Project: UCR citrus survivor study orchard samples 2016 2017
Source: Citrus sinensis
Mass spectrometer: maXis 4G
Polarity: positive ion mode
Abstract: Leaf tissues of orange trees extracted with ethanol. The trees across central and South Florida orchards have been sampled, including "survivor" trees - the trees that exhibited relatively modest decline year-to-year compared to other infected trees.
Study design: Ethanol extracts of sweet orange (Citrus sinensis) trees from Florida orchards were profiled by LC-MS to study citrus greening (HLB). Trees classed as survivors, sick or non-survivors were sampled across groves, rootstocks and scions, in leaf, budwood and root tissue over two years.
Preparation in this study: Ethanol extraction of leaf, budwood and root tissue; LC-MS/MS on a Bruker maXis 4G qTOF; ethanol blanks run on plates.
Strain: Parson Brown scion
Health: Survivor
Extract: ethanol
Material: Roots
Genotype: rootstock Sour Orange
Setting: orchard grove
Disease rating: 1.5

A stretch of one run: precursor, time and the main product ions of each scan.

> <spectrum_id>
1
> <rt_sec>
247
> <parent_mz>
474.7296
MZ, norm. int.
145.048, 60
161.096, 85
213.057, 55
281.112, 80
296.118, 51
297.126, 47
311.146, 54
345.019, 50
375.178, 46
402.185, 50
452.727, 80
459.726, 68
461.241, 69
465.725, 203
466.221, 71
466.740, 62
467.141, 47
472.153, 50
472.193, 68
472.242, 123
473.152, 93
474.729, 1000

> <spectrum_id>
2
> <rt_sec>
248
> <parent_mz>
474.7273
MZ, norm. int.
203.065, 22
229.097, 26
233.034, 22
245.077, 23
251.068, 29
255.136, 21
267.099, 37
283.110, 21
325.145, 24
347.052, 30
352.162, 25
356.099, 39
382.092, 25
396.044, 22
409.013, 24
459.015, 23
459.724, 49
465.728, 82
466.227, 76
467.736, 36
472.190, 24
474.728, 1000

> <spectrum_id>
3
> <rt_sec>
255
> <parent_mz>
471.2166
MZ, norm. int.
123.080, 9
131.086, 12
157.062, 11
161.059, 12
195.116, 9
205.049, 12
227.090, 119
229.082, 12
245.075, 10
245.140, 69
251.112, 10
267.122, 76
268.126, 12
279.094, 10
283.125, 9
316.058, 11
413.187, 38
414.828, 10
425.159, 10
465.440, 10
469.261, 15
471.220, 1000

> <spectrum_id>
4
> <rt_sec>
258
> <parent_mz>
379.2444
MZ, norm. int.
81.073, 91
109.060, 71
121.032, 94
147.113, 74
150.057, 76
154.046, 82
182.070, 100
190.061, 74
192.075, 103
203.029, 100
207.024, 74
207.093, 97
243.013, 97
249.012, 82
277.172, 268
285.988, 76
305.954, 88
306.918, 106
345.207, 74
355.058, 88
375.994, 76
379.244, 1000

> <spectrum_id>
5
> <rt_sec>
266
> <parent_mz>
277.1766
MZ, norm. int.
131.046, 173
150.089, 71
161.014, 81
173.048, 84
176.926, 74
183.078, 71
187.043, 94
189.054, 1000
190.055, 236
203.174, 84
207.027, 76
217.049, 107
221.045, 117
234.867, 109
234.953, 437
245.076, 142
252.958, 155
257.970, 91
258.138, 91
259.096, 358
261.110, 617
262.113, 180

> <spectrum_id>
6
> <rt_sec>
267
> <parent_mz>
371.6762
MZ, norm. int.
145.091, 18
262.129, 45
267.109, 26
270.112, 32
298.150, 32
313.167, 27
326.658, 23
327.153, 21
327.655, 100
335.660, 24
339.675, 20
340.660, 101
341.159, 39
349.662, 120
350.168, 41
350.664, 20
356.150, 20
357.674, 28
362.669, 71
363.176, 47
363.265, 18
371.676, 1000

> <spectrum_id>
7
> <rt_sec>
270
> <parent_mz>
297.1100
MZ, norm. int.
84.044, 87
107.049, 105
144.088, 108
161.072, 139
168.004, 84
181.044, 118
188.084, 80
203.215, 84
205.069, 164
214.895, 80
220.076, 125
221.179, 91
227.032, 101
232.132, 112
250.143, 143
255.959, 91
264.117, 164
265.036, 84
282.089, 125
282.120, 167
295.151, 80
297.106, 1000

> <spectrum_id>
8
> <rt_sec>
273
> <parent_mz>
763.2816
MZ, norm. int.
97.028, 186
107.089, 155
143.087, 155
161.060, 362
175.107, 203
213.087, 269
215.105, 231
231.046, 483
231.103, 341
259.109, 176
261.120, 186
263.143, 190
393.211, 297
411.216, 203
415.214, 197
437.193, 283
453.225, 183
455.204, 410
481.291, 169
487.233, 176
515.226, 1000
516.230, 324

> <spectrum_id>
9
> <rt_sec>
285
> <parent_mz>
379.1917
MZ, norm. int.
95.010, 114
159.008, 1000
160.010, 50
275.078, 48
362.101, 43
379.191, 260

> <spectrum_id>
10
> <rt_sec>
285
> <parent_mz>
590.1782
MZ, norm. int.
229.084, 353
239.044, 253
248.055, 658
249.063, 558
257.067, 449
258.071, 294
266.070, 1000
267.069, 973
268.086, 538
275.076, 451
276.081, 332
303.058, 294
362.100, 380
363.107, 954
364.119, 328
365.128, 194
371.105, 624
372.114, 918
373.115, 351
476.148, 189
477.147, 647
478.157, 399

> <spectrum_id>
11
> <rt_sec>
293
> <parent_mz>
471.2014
MZ, norm. int.
81.071, 69
131.045, 75
131.990, 73
133.063, 139
146.111, 69
161.059, 409
175.033, 64
185.097, 73
187.080, 114
201.095, 77
205.047, 83
227.065, 88
229.083, 130
253.123, 109
337.175, 66
349.070, 98
425.198, 386
427.216, 124
428.236, 83
452.106, 77
455.157, 73
471.207, 1000

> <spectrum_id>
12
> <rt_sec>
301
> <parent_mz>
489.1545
MZ, norm. int.
164.044, 45
173.062, 49
175.039, 226
176.040, 57
187.038, 88
191.035, 67
210.096, 46
211.077, 63
219.062, 51
241.088, 103
243.103, 267
244.102, 49
267.103, 276
268.108, 59
272.095, 61
285.113, 1000
286.115, 118
368.888, 62
428.847, 84
446.858, 64
464.870, 81
469.172, 74

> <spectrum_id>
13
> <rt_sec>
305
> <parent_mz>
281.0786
MZ, norm. int.
93.069, 158
115.952, 120
133.069, 93
149.136, 120
180.079, 93
183.140, 100
189.050, 104
219.087, 151
221.051, 116
226.060, 104
234.899, 185
236.040, 93
248.065, 108
251.040, 108
251.105, 151
252.086, 108
257.050, 112
262.113, 100
263.906, 96
269.051, 127
279.061, 120
281.080, 1000

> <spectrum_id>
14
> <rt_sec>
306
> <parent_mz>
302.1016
MZ, norm. int.
145.057, 100
175.071, 86
177.045, 147
187.036, 111
189.050, 244
211.063, 83
218.975, 89
230.126, 116
239.058, 83
241.077, 150
244.057, 249
245.050, 91
257.028, 100
258.086, 100
259.098, 429
269.064, 175
272.057, 548
286.071, 288
287.077, 457
293.028, 114
293.101, 86
302.104, 1000

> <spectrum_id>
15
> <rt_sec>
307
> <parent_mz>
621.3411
MZ, norm. int.
81.031, 136
125.056, 49
259.168, 437
260.172, 77
266.171, 42
269.941, 48
281.077, 68
283.093, 1000
284.099, 176
361.237, 968
362.236, 211
365.141, 64

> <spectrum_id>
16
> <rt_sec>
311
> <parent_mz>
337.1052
MZ, norm. int.
97.066, 72
120.047, 70
123.117, 72
135.086, 97
135.112, 67
207.015, 86
221.047, 65
243.100, 100
257.070, 65
261.114, 81
263.965, 70
271.062, 162
272.911, 67
273.114, 72
280.136, 88
289.073, 102
294.917, 93
306.819, 95
308.919, 102
312.922, 67
317.681, 109
337.108, 1000

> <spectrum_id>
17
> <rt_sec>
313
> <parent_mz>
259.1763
MZ, norm. int.
115.059, 60
116.108, 103
128.064, 92
143.071, 74
144.080, 1000
145.078, 129
175.123, 95
189.053, 208
191.038, 65
202.024, 61
203.038, 66
205.050, 245
213.058, 71
215.036, 113
227.059, 69
229.049, 308
231.075, 73
234.947, 73
237.087, 61
252.953, 197
253.945, 69
259.179, 602

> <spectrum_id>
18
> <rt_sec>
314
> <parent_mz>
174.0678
MZ, norm. int.
118.041, 109
119.051, 153
119.083, 118
127.023, 131
129.993, 205
130.029, 148
132.001, 231
132.086, 131
136.028, 485
137.038, 223
138.964, 105
148.045, 105
150.010, 542
151.012, 231
151.054, 245
155.156, 105
156.018, 127
157.043, 183
161.037, 109
163.037, 127
164.053, 1000
172.066, 546

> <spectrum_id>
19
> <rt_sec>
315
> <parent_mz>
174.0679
MZ, norm. int.
79.053, 102
105.068, 86
117.073, 90
120.964, 86
122.021, 107
125.008, 168
130.036, 139
131.950, 94
133.897, 45
145.033, 115
148.044, 119
150.014, 1000
151.018, 102
155.052, 266
164.055, 139
172.046, 119
172.071, 213

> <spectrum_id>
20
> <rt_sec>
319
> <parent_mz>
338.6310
MZ, norm. int.
95.048, 196
98.975, 755
116.986, 491
134.998, 422
135.081, 275
140.001, 435
158.012, 489
176.021, 417
188.079, 120
207.068, 158
216.111, 466
225.083, 246
229.096, 277
234.089, 627
236.098, 167
243.092, 304
247.108, 129
250.102, 198
264.098, 190
273.105, 201
282.112, 129
337.105, 1000

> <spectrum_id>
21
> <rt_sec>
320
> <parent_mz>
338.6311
MZ, norm. int.
81.035, 87
95.049, 89
98.976, 389
116.988, 107
134.995, 97
140.002, 104
158.012, 223
173.098, 94
176.023, 271
212.106, 89
213.088, 165
216.114, 164
223.062, 83
234.088, 83
243.096, 231
247.072, 87
252.104, 92
264.101, 106
265.078, 100
304.112, 86
337.059, 99
337.102, 1000

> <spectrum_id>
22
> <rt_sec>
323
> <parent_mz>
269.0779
MZ, norm. int.
105.000, 453
105.069, 291
155.086, 826
183.075, 372
185.062, 593
189.054, 302
213.051, 535
227.175, 407
229.038, 477
229.083, 930
231.065, 326
243.785, 419
246.078, 314
250.086, 326
251.067, 849
252.080, 477
257.072, 302
259.062, 326
266.075, 1000
267.053, 302
267.088, 849
269.075, 884

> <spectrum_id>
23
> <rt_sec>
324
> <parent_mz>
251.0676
MZ, norm. int.
134.060, 6
251.067, 1000

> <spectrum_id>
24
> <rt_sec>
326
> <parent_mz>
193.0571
MZ, norm. int.
107.067, 77
124.034, 60
135.042, 97
139.069, 92
151.067, 75
152.030, 384
153.068, 57
156.043, 106
161.036, 799
163.073, 80
169.050, 57
170.042, 1000
171.042, 63
172.027, 89
173.822, 92
175.106, 72
177.111, 60
179.040, 203
180.951, 72
182.050, 63
185.058, 60
193.057, 398

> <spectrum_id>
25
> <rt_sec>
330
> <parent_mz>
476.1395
MZ, norm. int.
229.086, 329
230.089, 53
251.068, 1000
252.071, 79
257.065, 62
266.070, 151
269.078, 275
275.074, 59
365.107, 40
371.105, 237
380.109, 84
476.138, 56

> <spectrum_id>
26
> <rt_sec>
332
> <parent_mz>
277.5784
MZ, norm. int.
152.032, 64
155.088, 62
178.025, 163
183.079, 74
193.049, 391
194.052, 70
229.085, 119
230.086, 41
245.033, 43
257.066, 256
258.076, 80
261.012, 40
261.110, 96
266.070, 776
275.076, 1000

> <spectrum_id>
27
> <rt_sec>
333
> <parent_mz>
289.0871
MZ, norm. int.
161.035, 42
170.042, 52
175.037, 140
185.059, 68
187.039, 52
211.076, 78
213.053, 57
229.086, 270
230.087, 69
248.060, 71
251.068, 168
257.065, 332
266.068, 847
267.074, 78
269.081, 101
275.074, 1000
276.077, 100
278.077, 59
285.038, 77
287.083, 42

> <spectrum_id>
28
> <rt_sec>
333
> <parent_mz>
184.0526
MZ, norm. int.
97.968, 147
128.059, 48
133.038, 69
141.952, 68
142.046, 71
143.024, 84
147.028, 49
150.054, 54
152.033, 94
155.060, 96
159.970, 153
161.036, 1000
164.058, 53
165.069, 73
170.041, 924
173.045, 135
173.192, 54
175.158, 56
179.047, 443
180.055, 49
182.050, 377
182.147, 59

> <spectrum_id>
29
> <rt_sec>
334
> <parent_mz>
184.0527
MZ, norm. int.
97.968, 83
109.029, 51
123.020, 52
128.067, 46
133.044, 108
143.082, 46
152.030, 307
155.087, 85
159.968, 98
161.035, 784
161.187, 60
162.997, 49
169.041, 56
170.042, 1000
170.204, 57
173.047, 91
173.833, 60
175.806, 74
179.046, 564
180.977, 51
182.048, 225
184.055, 96

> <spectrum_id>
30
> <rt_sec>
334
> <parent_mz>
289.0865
MZ, norm. int.
152.028, 71
155.087, 49
175.039, 74
179.046, 55
187.037, 60
229.087, 302
230.086, 73
248.057, 42
251.069, 135
257.065, 281
266.070, 812
267.077, 54
269.082, 52
275.075, 1000
276.081, 73
277.075, 41
278.080, 53
287.088, 95

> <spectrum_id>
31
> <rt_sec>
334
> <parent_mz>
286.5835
MZ, norm. int.
134.061, 86
175.034, 76
211.067, 68
229.086, 235
230.050, 56
230.081, 604
257.065, 217
265.050, 50
265.993, 48
266.071, 812
266.282, 45
273.070, 187
275.075, 1000
278.085, 49
284.038, 40
284.071, 46
285.041, 88

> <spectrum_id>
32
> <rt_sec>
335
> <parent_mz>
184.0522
MZ, norm. int.
113.962, 84
128.057, 56
129.070, 110
133.040, 133
141.061, 65
141.959, 86
142.051, 73
143.027, 60
152.033, 241
155.089, 176
156.022, 54
161.037, 948
162.009, 92
164.039, 58
170.042, 1000
173.042, 71
174.010, 69
175.038, 54
176.036, 60
179.049, 501
182.053, 243
184.054, 135

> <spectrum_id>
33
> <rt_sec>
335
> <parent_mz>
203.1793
MZ, norm. int.
95.083, 240
97.993, 136
107.077, 131
115.958, 118
134.104, 167
142.048, 167
147.123, 149
152.011, 113
158.074, 122
160.017, 244
160.128, 154
164.044, 113
170.044, 235
171.992, 140
172.961, 122
181.043, 122
184.988, 127
185.062, 181
191.037, 113
192.035, 579
193.052, 312
203.176, 1000

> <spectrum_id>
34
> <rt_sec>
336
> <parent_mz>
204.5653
MZ, norm. int.
95.084, 289
114.969, 163
116.970, 232
119.089, 132
133.043, 190
144.023, 168
160.994, 221
161.038, 137
161.149, 153
163.995, 126
167.037, 132
168.049, 147
170.042, 353
172.027, 279
173.049, 179
179.043, 184
182.053, 216
185.083, 142
185.963, 137
188.047, 126
192.039, 1000
193.059, 200

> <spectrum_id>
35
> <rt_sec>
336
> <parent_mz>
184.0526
MZ, norm. int.
105.033, 90
124.035, 178
129.071, 65
131.972, 63
133.142, 61
134.021, 134
143.022, 61
152.032, 300
155.090, 86
156.089, 115
156.966, 71
157.065, 90
159.965, 78
161.036, 654
161.077, 69
161.194, 67
162.040, 76
170.039, 1000
171.049, 195
173.048, 193
179.046, 598
182.051, 250

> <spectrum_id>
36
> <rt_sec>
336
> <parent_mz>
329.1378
MZ, norm. int.
87.066, 49
109.065, 55
147.036, 52
163.078, 55
211.077, 85
215.031, 119
215.070, 70
221.060, 58
229.082, 123
239.068, 99
245.081, 65
248.118, 81
257.081, 603
258.079, 90
267.070, 96
285.113, 73
292.684, 58
307.069, 73
311.123, 91
327.158, 221
327.220, 114
329.140, 1000

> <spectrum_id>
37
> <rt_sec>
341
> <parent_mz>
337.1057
MZ, norm. int.
81.071, 57
93.068, 40
122.030, 42
165.019, 93
187.044, 55
194.053, 40
201.099, 47
213.044, 40
218.075, 44
230.037, 46
266.120, 43
297.169, 39
305.100, 37
312.069, 37
312.941, 47
315.114, 43
315.965, 37
319.268, 57
324.085, 40
325.094, 40
335.165, 42
337.103, 1000

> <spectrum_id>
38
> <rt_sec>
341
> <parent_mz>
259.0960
MZ, norm. int.
86.096, 43
142.986, 42
161.021, 42
173.059, 78
189.053, 105
190.051, 46
197.082, 74
198.920, 46
201.054, 82
205.050, 171
213.068, 71
217.048, 92
229.045, 210
231.058, 53
231.106, 65
234.943, 92
244.079, 68
251.043, 61
252.862, 45
252.947, 188
255.087, 45
259.096, 1000

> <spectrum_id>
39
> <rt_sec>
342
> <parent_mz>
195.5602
MZ, norm. int.
133.043, 94
147.038, 51
152.028, 130
152.050, 47
161.036, 673
161.122, 48
170.041, 1000
173.050, 52
179.046, 607
182.050, 208
184.051, 96
191.057, 97
193.057, 248
194.057, 80

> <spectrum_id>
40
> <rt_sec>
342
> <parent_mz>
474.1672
MZ, norm. int.
229.085, 124
246.088, 1000
247.091, 173
251.067, 333
252.074, 47
266.069, 68
269.079, 81
360.109, 70
371.102, 52

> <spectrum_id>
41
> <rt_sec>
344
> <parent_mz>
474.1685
MZ, norm. int.
175.034, 75
187.039, 83
229.083, 789
230.088, 109
246.090, 1000
247.091, 186
249.184, 147
251.067, 558
257.076, 67
264.106, 92
265.087, 86
266.072, 353
266.110, 60
269.078, 205
285.043, 65
298.076, 77
303.053, 89
360.111, 102
371.106, 345
372.106, 61
380.106, 155
455.203, 93

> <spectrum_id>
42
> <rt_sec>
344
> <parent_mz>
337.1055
MZ, norm. int.
145.071, 63
154.075, 85
163.109, 91
165.026, 71
187.061, 105
189.049, 59
199.110, 101
204.087, 65
209.112, 71
212.096, 83
214.039, 77
214.110, 59
229.083, 89
281.046, 63
288.107, 59
294.924, 63
296.062, 73
300.339, 83
315.106, 73
335.124, 73
335.188, 75
337.108, 1000

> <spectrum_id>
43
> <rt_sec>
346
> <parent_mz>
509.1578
MZ, norm. int.
251.068, 276
259.095, 66
281.078, 1000
282.086, 80
290.078, 67
299.089, 206
300.092, 69
305.084, 49
401.113, 116
410.116, 47

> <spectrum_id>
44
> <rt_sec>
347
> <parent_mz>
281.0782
MZ, norm. int.
281.078, 1000
281.327, 6

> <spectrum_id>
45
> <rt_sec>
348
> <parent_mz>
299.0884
MZ, norm. int.
122.108, 178
170.148, 224
171.080, 164
198.064, 168
199.115, 556
228.036, 304
243.068, 341
252.043, 276
259.094, 210
262.049, 164
265.061, 182
280.066, 252
281.079, 1000
282.052, 187
287.079, 168
288.077, 248
288.094, 299
289.088, 262
290.055, 252
296.082, 393
296.181, 206
297.082, 168

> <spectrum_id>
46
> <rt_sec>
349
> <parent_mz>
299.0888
MZ, norm. int.
141.122, 340
175.038, 526
196.054, 330
196.119, 371
197.099, 773
204.901, 340
229.090, 433
230.045, 351
243.038, 351
243.062, 381
245.067, 402
249.173, 320
256.934, 505
257.063, 361
259.093, 495
281.077, 711
283.068, 763
288.076, 1000
289.098, 351
295.091, 546
296.085, 814
297.055, 381

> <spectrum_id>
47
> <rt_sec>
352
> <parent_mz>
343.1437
MZ, norm. int.
85.065, 99
91.056, 139
95.048, 78
105.032, 657
112.902, 53
119.049, 393
122.059, 76
175.037, 102
203.018, 69
221.106, 736
222.045, 71
222.091, 1000
223.092, 102
224.089, 53
229.084, 119
240.108, 59
245.078, 63
269.015, 49
289.068, 48
303.060, 53
341.258, 92
343.142, 993

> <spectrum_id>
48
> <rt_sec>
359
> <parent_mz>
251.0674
MZ, norm. int.
119.078, 73
120.093, 49
143.086, 67
144.081, 56
158.081, 100
161.136, 42
165.089, 65
177.039, 62
178.045, 67
185.960, 56
186.019, 62
192.097, 53
198.949, 96
201.065, 69
210.948, 58
212.913, 47
218.066, 51
220.071, 45
233.973, 45
241.082, 45
249.186, 116
251.065, 1000

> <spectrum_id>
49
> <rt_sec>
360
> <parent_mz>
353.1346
MZ, norm. int.
147.044, 44
159.117, 52
171.081, 50
201.087, 55
201.162, 52
213.125, 55
215.067, 58
222.089, 55
224.051, 65
238.097, 41
251.073, 44
282.043, 50
300.060, 62
304.100, 47
305.089, 72
317.988, 43
331.047, 61
338.020, 56
349.065, 152
350.064, 76
351.156, 163
353.138, 1000

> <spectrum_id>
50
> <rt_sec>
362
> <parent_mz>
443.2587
MZ, norm. int.
121.066, 72
121.104, 59
128.062, 54
145.064, 66
155.083, 125
171.079, 77
172.090, 97
184.085, 90
187.112, 1000
188.119, 133
198.103, 115
210.103, 55
213.127, 324
243.138, 63
261.092, 63
273.128, 81
275.101, 86
305.149, 83
331.172, 228
349.179, 128
425.251, 92
443.257, 121

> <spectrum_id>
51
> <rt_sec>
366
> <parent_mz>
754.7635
MZ, norm. int.
243.100, 82
259.095, 175
262.075, 391
265.084, 107
266.085, 107
270.073, 129
271.079, 143
279.080, 155
280.086, 306
288.082, 188
289.093, 121
391.120, 432
392.128, 283
400.126, 359
504.170, 237
504.671, 113
509.169, 90
509.324, 126
512.169, 1000
512.671, 644
513.171, 240
513.668, 85

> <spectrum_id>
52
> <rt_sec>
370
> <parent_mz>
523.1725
MZ, norm. int.
265.083, 1000
266.086, 158
281.079, 175
296.081, 57
299.088, 55

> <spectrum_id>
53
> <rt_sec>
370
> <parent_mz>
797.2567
MZ, norm. int.
281.078, 1000
282.081, 152
299.088, 255
300.092, 49
416.120, 47
536.160, 118
536.662, 61
539.167, 445
540.170, 158

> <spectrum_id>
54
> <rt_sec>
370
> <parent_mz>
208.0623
MZ, norm. int.
84.960, 64
128.066, 90
138.993, 97
144.983, 69
144.997, 83
147.020, 109
148.124, 76
149.029, 69
162.010, 119
162.045, 71
167.039, 506
176.041, 1000
176.211, 74
184.972, 116
185.009, 76
185.047, 969
185.208, 81
190.053, 81
194.052, 173
199.220, 93
202.092, 100
208.062, 535

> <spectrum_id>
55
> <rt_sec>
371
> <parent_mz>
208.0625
MZ, norm. int.
84.958, 226
119.072, 56
125.982, 98
138.993, 56
142.044, 70
143.996, 122
158.033, 60
162.000, 64
162.043, 50
165.032, 84
167.037, 300
174.986, 56
176.041, 1000
177.047, 56
178.973, 56
181.051, 74
184.029, 52
184.968, 218
185.045, 326
194.047, 154
197.058, 52
200.044, 70

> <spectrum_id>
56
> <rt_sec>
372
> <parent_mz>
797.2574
MZ, norm. int.
281.078, 1000
282.082, 159
299.088, 285
539.167, 322
540.169, 73

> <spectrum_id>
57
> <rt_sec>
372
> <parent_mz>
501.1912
MZ, norm. int.
189.054, 188
205.048, 57
217.049, 76
229.091, 56
243.100, 327
259.096, 1000
260.100, 178
272.061, 51
273.063, 174
274.067, 73
384.115, 65
441.230, 53
499.180, 45

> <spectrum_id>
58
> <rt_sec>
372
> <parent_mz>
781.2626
MZ, norm. int.
259.093, 52
265.083, 1000
266.087, 162
281.079, 545
282.084, 40
299.086, 108
523.172, 136
524.175, 48
539.168, 139

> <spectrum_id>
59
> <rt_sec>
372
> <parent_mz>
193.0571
MZ, norm. int.
83.086, 65
109.097, 85
133.011, 58
135.048, 50
154.065, 65
161.036, 408
161.086, 65
168.048, 55
170.041, 1000
173.052, 53
174.982, 58
179.012, 45
179.041, 83

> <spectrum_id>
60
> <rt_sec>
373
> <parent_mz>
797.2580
MZ, norm. int.
259.095, 46
265.087, 52
281.079, 1000
282.081, 160
297.111, 54
299.087, 194
539.164, 269
540.166, 79

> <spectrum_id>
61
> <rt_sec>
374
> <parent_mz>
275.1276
MZ, norm. int.
131.047, 43
175.040, 190
176.047, 599
177.050, 94
204.041, 1000
205.041, 113
219.064, 396
220.067, 77
234.949, 55
273.077, 57
275.129, 648

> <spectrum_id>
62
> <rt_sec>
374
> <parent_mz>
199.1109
MZ, norm. int.
83.048, 146
96.959, 132
107.046, 232
115.075, 186
129.068, 209
130.073, 155
138.951, 127
147.019, 200
152.061, 141
156.967, 141
158.005, 191
169.034, 295
174.972, 646
175.052, 150
175.966, 173
176.041, 336
176.981, 209
184.055, 695
185.047, 868
186.045, 127
193.067, 368
199.110, 1000

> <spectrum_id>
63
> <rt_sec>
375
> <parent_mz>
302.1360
MZ, norm. int.
89.077, 120
124.019, 120
152.062, 136
155.082, 114
188.064, 120
195.059, 127
197.089, 127
198.100, 308
199.098, 146
216.074, 123
244.107, 201
259.067, 123
259.097, 545
271.744, 117
272.077, 338
273.078, 127
280.065, 182
280.090, 153
281.081, 240
290.083, 562
291.073, 185
302.134, 1000
